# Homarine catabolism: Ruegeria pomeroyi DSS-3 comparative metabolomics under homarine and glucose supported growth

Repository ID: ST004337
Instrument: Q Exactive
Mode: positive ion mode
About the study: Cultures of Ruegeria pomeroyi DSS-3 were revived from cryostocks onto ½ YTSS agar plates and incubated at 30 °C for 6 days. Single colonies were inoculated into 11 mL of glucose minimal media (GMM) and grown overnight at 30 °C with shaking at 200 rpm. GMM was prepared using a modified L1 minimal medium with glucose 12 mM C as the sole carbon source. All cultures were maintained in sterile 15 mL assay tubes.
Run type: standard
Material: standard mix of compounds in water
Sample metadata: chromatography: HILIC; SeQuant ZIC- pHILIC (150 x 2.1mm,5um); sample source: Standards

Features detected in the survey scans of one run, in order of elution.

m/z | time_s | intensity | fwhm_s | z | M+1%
270.1461 | 491 | 1.1e5 | 6 | - | -
96.0561 | 491 | 1.1e5 | 7 | - | -
133.0760 | 491 | 1.0e5 | 5 | - | -
113.1076 | 491 | 9.2e4 | 5 | - | -
80.9485 | 491 | 9.1e4 | 18 | - | -
125.1075 | 491 | 8.9e4 | 34 | - | -
117.1024 | 491 | 7.7e4 | 14 | - | -
244.1187 | 491 | 7.6e4 | 4 | - | -
217.1081 | 491 | 6.7e4 | 3 | - | -
138.0856 | 491 | 6.7e4 | 5 | - | -
127.0503 | 491 | 6.2e4 | 9 | - | -
105.0451 | 491 | 6.1e4 | 41 | - | -
257.1503 | 491 | 5.3e4 | 7 | - | -
96.0449 | 491 | 5.3e4 | 45 | - | -
127.0616 | 491 | 5.1e4 | 20 | - | -
279.1580 | 491 | 5.0e4 | 8 | - | -
104.1074 | 491 | 4.8e4 | 7 | - | -
226.1078 | 491 | 4.8e4 | 3 | - | -
82.9455 | 492 | 3.3e4 | 18 | - | -
274.0897 | 492 | 3.2e4 | 21 | - | -
165.1386 | 492 | 2.4e4 | 8 | - | -
294.0324 | 492 | 2.4e4 | 15 | - | -
384.3581 | 492 | 2.1e4 | 8 | - | -
192.1749 | 492 | 1.9e4 | 19 | - | -
113.0600 | 493 | 2.1e5 | 19 | - | -
102.0918 | 493 | 2.0e5 | 22 | - | -
74.0243 | 493 | 1.7e5 | 18 | - | -
192.0608 | 493 | 1.0e5 | 16 | - | -
112.0621 | 493 | 3.6e4 | 21 | - | -
411.2851 | 493 | 3.4e4 | 17 | - | -
158.0812 | 493 | 3.3e4 | 21 | - | -
243.2067 | 493 | 1.7e4 | 6 | - | -
356.2179 | 494 | 4.0e4 | 15 | - | -
115.0950 | 494 | 2.5e4 | 22 | - | -
170.0788 | 495 | 1.7e5 | 12 | - | -
105.0679 | 495 | 7.2e4 | 8 | - | -
273.0944 | 495 | 2.5e4 | 20 | - | -
342.2024 | 496 | 3.2e4 | 31 | - | -
142.1227 | 496 | 2.8e4 | 35 | - | -
84.0450 | 497 | 2.3e5 | 5 | - | -
